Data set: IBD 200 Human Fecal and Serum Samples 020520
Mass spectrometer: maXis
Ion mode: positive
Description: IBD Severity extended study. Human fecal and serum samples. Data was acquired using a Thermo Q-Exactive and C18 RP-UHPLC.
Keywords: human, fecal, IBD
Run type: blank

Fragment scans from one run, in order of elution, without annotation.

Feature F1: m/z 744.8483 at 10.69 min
strong (>30%): 115.077 186.123 233.175 679.543 680.551 681.552 741.594 742.487 742.616
medium (5-30%): 117.091 157.103 189.113 200.124 215.151 244.162 273.187 370.225 389.254 441.211 447.299 467.306 481.309 496.333 591.374 725.482 741.388 741.466 742.541

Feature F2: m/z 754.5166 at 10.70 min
strong (>30%): 81.032 87.045 108.086 115.073 117.090 166.132 171.097 175.133 185.115 186.127 215.143 233.172 236.152 244.165 247.159 248.164 302.206 379.236 524.336 545.356 693.534 695.533 750.512 751.474 751.516 751.617 752.458 752.555

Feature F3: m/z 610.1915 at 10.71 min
strong (>30%): 221.085 239.094 281.051 299.061 355.068 356.069
medium (5-30%): 73.047 147.066 149.045 222.088 223.083 240.096 266.999 267.998 282.054 283.048 285.010 286.011 300.063 301.057 344.972 357.068 400.983 401.984 415.034 418.994 420.990
weak (<5%): 150.044

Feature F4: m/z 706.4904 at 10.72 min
strong (>30%): 87.043 117.091 175.132 185.116 186.122 215.147 233.175 237.163 258.160 315.208 329.192 381.193 387.229 395.174 447.284 455.295 457.326 503.323 553.368 639.486 640.488 703.401 703.544 703.669 704.089 704.422 704.587 704.625

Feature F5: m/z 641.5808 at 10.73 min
strong (>30%): 121.014 137.008 153.003 179.000 281.104 407.299 639.552 641.572
medium (5-30%): 138.010 171.013 194.997 195.994 197.010 263.093 283.264 311.293 323.097 339.092 372.283 389.291 390.293 391.296 423.186 426.195 627.387 628.381 629.379 638.545

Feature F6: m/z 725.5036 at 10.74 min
strong (>30%): 117.091 175.132 722.565 723.482 723.577
medium (5-30%): 59.050 78.969 81.030 115.073 186.120 206.141 209.191 214.136 215.143 233.175 244.167 251.167 255.160 267.177 655.457 656.453 657.477 669.950 685.436 686.438 722.414 722.486 722.742

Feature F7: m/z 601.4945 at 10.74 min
strong (>30%): 164.987 179.003 194.998 229.000 249.080 269.151 507.411 599.445 599.533
medium (5-30%): 180.003 180.982 196.978 197.007 210.992 211.992 213.004 233.073 263.100 267.089 270.161 281.106 345.144 361.279 508.417 531.405 532.465 581.428 583.413

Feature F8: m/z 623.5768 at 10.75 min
strong (>30%): 622.026
medium (5-30%): 264.268 310.310 540.001
weak (<5%): 262.251 477.985 558.008 621.500

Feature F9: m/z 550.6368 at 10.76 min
strong (>30%): 91.054 163.072 164.083 193.083 223.089 237.114 280.290 282.280 295.147 298.313 298.345 300.280 309.127 536.526 547.423 547.485 548.359 548.490
medium (5-30%): 81.068 268.302 284.291 299.349 309.287 533.438 547.365

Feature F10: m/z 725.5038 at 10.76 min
strong (>30%): 722.561 723.500 723.573
medium (5-30%): 81.032 87.045 101.059 115.076 117.092 157.103 173.113 175.129 185.117 215.144 233.176 244.164 273.192 524.872 572.421 655.450 657.467 685.436 721.560 722.495 723.145 723.248 723.354 724.003

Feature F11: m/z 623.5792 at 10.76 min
strong (>30%): 622.025
medium (5-30%): 262.251 264.269 540.001
weak (<5%): 310.308 477.985 558.012 621.500

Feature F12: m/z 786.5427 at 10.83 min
strong (>30%): 122.096 124.087 607.387 663.449
medium (5-30%): 123.099 125.091 184.072 495.263 496.270 551.324 552.331 608.387 664.451 665.455 782.865 783.195 783.533 783.861 784.201 784.539

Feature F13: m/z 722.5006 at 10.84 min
strong (>30%): 685.430
medium (5-30%): 495.264 551.324 607.388 608.391 663.448 686.435
weak (<5%): 552.328 664.452

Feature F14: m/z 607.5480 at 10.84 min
strong (>30%): 83.060 282.279 283.262 294.276 312.290 321.288 322.290 355.065 580.533 581.526
medium (5-30%): 149.045 235.125 250.251 263.125 264.266 266.279 268.266 281.046 285.005 291.277 296.291 299.064 342.028 400.973 593.400 604.497 605.432 605.485

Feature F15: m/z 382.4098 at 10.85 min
strong (>30%): 74.060 340.392
medium (5-30%): 75.063 85.099 123.042 139.076 163.074 325.147 341.394
weak (<5%): 179.074 342.395

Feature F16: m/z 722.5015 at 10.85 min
strong (>30%): 685.431
medium (5-30%): 495.262 551.325 607.388 608.392 663.448 664.450 686.433
weak (<5%): 552.327

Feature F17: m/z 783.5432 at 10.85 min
strong (>30%): 122.097 124.087 663.448 664.451
medium (5-30%): 123.100 607.388 608.393 781.540
weak (<5%): 781.191

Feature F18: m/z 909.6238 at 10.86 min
strong (>30%): 124.086 247.167
medium (5-30%): 117.089 245.101 248.168 251.125 909.633
weak (<5%): 186.123 265.169 409.270 785.534

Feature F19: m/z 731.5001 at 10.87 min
strong (>30%): 686.433 687.437
medium (5-30%): 69.045 688.441 689.442 729.376 729.578 729.629
weak (<5%): 727.592

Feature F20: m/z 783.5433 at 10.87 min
strong (>30%): 122.097 124.087 663.448 664.451
medium (5-30%): 123.101 607.387 608.390 781.513 781.617
weak (<5%): 665.451 781.586

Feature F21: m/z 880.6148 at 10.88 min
strong (>30%): 217.104
medium (5-30%): 87.044 117.094 123.080 185.114 212.211 215.096 216.141 218.106 226.951 233.173 264.173 302.208 568.872 712.524 877.477 877.623 878.844

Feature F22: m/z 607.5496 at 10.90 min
strong (>30%): 83.061 283.259 294.275 308.294 312.286 321.290 326.304 335.301 580.522 605.416
medium (5-30%): 91.056 109.099 123.092 250.251 267.999 281.055 282.280 291.281 292.285 306.296 322.289 336.305 339.297 355.067 604.481 604.507 605.315 605.496

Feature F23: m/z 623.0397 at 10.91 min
strong (>30%): 262.253 264.267 540.003 623.031
medium (5-30%): 123.041 194.993 197.080 236.236 237.238 263.255 265.265 281.044 282.281 331.955 355.065 393.961 415.968 458.976 477.983 540.996 558.006 596.556 597.508 602.585 619.446 620.596 621.492
weak (<5%): 365.199

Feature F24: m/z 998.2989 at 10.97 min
strong (>30%): 355.068 356.071 371.100 372.101 429.087 445.116
medium (5-30%): 223.064 281.051 297.081 298.084 299.060 300.057 341.016 357.066 359.027 373.096 374.096 415.035 430.087 431.086 446.119 447.116 503.102 504.104 519.134
weak (<5%): 342.019 358.068 448.112

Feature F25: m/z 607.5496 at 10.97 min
strong (>30%): 83.061 283.260 296.293 305.294 308.295 326.308 335.304 580.528
medium (5-30%): 83.087 95.087 97.080 250.251 266.248 269.013 294.274 297.296 309.303 312.290 321.293 327.307 336.308 353.311 354.308 355.070 581.530 604.326 605.378 605.426

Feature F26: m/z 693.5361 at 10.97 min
strong (>30%): 691.503
medium (5-30%): 175.133 264.272 281.176 295.154 653.359 674.587 690.484 690.579 691.567

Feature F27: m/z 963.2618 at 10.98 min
strong (>30%): 221.085 281.050 299.062 355.069 356.067 415.037 429.087 430.085 503.104
medium (5-30%): 149.043 207.032 225.040 239.097 282.052 295.100 300.056 301.057 341.012 342.021 357.070 359.029 360.026 369.121 418.998 431.088 432.091 504.102 505.103

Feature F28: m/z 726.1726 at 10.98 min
strong (>30%): 685.431 686.435
medium (5-30%): 607.384 663.440 664.454 687.446 723.576 724.580
weak (<5%): 723.494 724.642

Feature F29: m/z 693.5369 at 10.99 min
strong (>30%): 691.504
medium (5-30%): 123.041 161.133 238.128 251.133 277.136 311.294 397.203 457.283 468.313 691.363 691.449

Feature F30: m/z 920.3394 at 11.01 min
strong (>30%): 293.141 355.068 371.100 425.145 441.178
medium (5-30%): 161.136 223.063 281.050 297.080 299.061 341.018 356.070 357.068 359.027 367.159 372.101 373.094 426.147 427.144 429.087 430.087 442.179 443.178 445.118 446.119 499.161 500.162 515.197

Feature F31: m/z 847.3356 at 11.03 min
strong (>30%): 81.033 115.077 117.090 143.126 157.119 161.135 175.134 186.121 223.061 293.139 355.067 356.069 357.070 359.026 363.214 372.104 425.146 426.140 427.140 428.145 442.177 443.179 496.232 512.257 679.555 845.650
medium (5-30%): 432.092 517.206

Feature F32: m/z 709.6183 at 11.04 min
strong (>30%): 407.297 691.611 707.441 707.502 707.616
medium (5-30%): 69.042 115.075 153.004 267.120 283.269 306.870 389.293 408.294 436.333 467.318 525.357 641.509 642.512 681.021 692.607 706.504 706.586 707.155

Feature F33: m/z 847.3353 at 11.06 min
strong (>30%): 99.080 115.075 117.091 143.125 161.133 186.123 223.063 224.062 233.174 281.052 298.081 355.067 356.064 357.067 363.217 364.219 369.139 371.098 372.099 373.108 426.146 427.142 430.089 431.083 495.225 496.226 512.255 845.571

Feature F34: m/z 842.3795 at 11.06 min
strong (>30%): 161.135 223.061 293.141 299.061 355.069 356.071 357.065 359.029 363.218 367.159 371.099 425.144 426.144 429.095 441.176 445.117 495.223 496.228 511.251 512.259 839.629
medium (5-30%): 115.075 364.217 372.103 373.095 437.235 439.216 499.162

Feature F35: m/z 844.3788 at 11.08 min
strong (>30%): 161.135 223.063 293.142 297.078 355.067 356.066 363.215 364.219 371.099 372.099 373.091 425.145 429.089 441.178 495.225 496.221 499.165 511.252 841.563 841.908 842.230 842.574
medium (5-30%): 143.125 186.124 427.141 513.255 840.559 841.224

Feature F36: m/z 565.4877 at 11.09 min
strong (>30%): 109.100 181.083 209.082 236.235 264.269 265.107 265.276 267.123 267.267 268.296 280.300 282.274 284.271 284.301 296.295 298.307 311.151 311.290 312.329 321.128 391.206 405.198 503.287 549.572 563.319 563.361

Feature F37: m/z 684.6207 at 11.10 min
strong (>30%): 137.008 153.003 389.289 407.298
medium (5-30%): 138.009 139.004 154.998 171.013 173.008 390.291 391.288 408.300 409.299 410.295 681.495 681.552 682.480 682.584 684.628
weak (<5%): 118.998

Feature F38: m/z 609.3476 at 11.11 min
strong (>30%): 83.059 124.048 167.994 236.234 282.277 283.261 324.133 335.305 355.065 607.320
medium (5-30%): 297.243

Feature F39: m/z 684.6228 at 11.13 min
strong (>30%): 137.009 389.289 407.298
medium (5-30%): 138.008 139.004 153.003 155.002 155.015 171.012 173.010 341.018 390.286 391.302 408.300 409.294 429.083 681.473 681.530 682.492 682.560 684.615
weak (<5%): 172.014 359.025

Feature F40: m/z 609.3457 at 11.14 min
strong (>30%): 236.240 251.127 283.260 323.144 607.321 607.393 607.513
medium (5-30%): 96.080 181.089 195.064 294.273 307.145 396.166 580.510 606.594

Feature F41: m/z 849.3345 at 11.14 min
strong (>30%): 847.317
medium (5-30%): 81.032 157.123 175.129 186.122 215.155 233.175 244.167 247.159 273.186 295.857 441.185 680.548 845.638 846.230 846.516 846.882 847.060 847.575
weak (<5%): 80.951 99.079 247.835 266.835 373.094 503.307 783.391 813.532

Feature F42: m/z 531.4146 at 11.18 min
strong (>30%): 179.001 193.016 194.996 209.011 211.026 227.021
medium (5-30%): 180.000 180.999 194.018 195.995 197.012 210.011 210.990 212.025 213.007 214.007 228.023 228.999 279.121 528.469 529.461 529.544
weak (<5%): 247.009

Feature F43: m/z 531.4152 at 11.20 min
strong (>30%): 179.000 193.017 194.997 209.011 211.026 227.022
medium (5-30%): 180.001 180.996 194.016 195.996 197.011 210.991 212.028 213.008 228.025 229.002 281.108
weak (<5%): 198.010 210.012 214.003 528.472 529.473

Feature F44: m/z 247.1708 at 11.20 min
strong (>30%): 124.087 148.086
medium (5-30%): 107.061 125.091 149.086
weak (<5%): 126.095

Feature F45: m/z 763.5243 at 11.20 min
strong (>30%): 117.091 175.129 186.123 267.174 273.186 402.266 408.256 441.178 693.521 695.541 715.463 760.570 761.569
medium (5-30%): 99.083 184.075 185.115 215.147 223.068 233.173 236.147 286.851 394.239 505.327 694.535 697.532 737.498 759.517 760.168

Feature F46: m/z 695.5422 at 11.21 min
strong (>30%): 693.521 695.538
medium (5-30%): 235.172 407.294 692.510 693.425 693.607
weak (<5%): 121.011 153.002 153.056 187.058 310.307 337.170 423.221 654.338 692.859 693.337

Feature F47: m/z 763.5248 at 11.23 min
strong (>30%): 101.071 115.076 117.092 175.133 184.072 186.125 233.176 244.166 273.183 287.685 693.518 694.526 760.475 760.522 761.482 761.519 761.579
medium (5-30%): 81.032 99.081 157.121 200.120 214.138 215.148 227.806 243.153 247.154 387.225 695.517

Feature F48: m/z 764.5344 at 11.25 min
strong (>30%): 89.059 99.080 101.059 117.088 175.133 184.068 186.124 206.140 233.175 244.161 273.182 287.182 291.217 408.259 445.274 471.175 487.333 496.823 510.832 559.350 679.544 694.522 695.528 697.536 761.435 761.583 762.579 762.646

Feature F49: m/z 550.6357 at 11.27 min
strong (>30%): 97.102 123.040 137.056 192.073 213.021 225.054 250.128 251.127 265.067 268.296 274.882 279.118 281.048 293.138 298.305 298.349 299.061 355.063 365.191 401.170 533.456 547.346 548.495 548.613

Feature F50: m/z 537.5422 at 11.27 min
strong (>30%): 282.277
medium (5-30%): 180.997 196.012 281.294 283.280 299.304
weak (<5%): 213.017

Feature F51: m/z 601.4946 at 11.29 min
strong (>30%): 164.985 179.001 179.999 194.995 197.009 210.989 228.999
medium (5-30%): 69.044 124.086 180.982 196.972 209.009 211.991 213.010 229.998 249.068 263.093 265.072 269.148 281.104 282.115 283.081 313.303 507.406 598.540 599.332 599.435 599.524
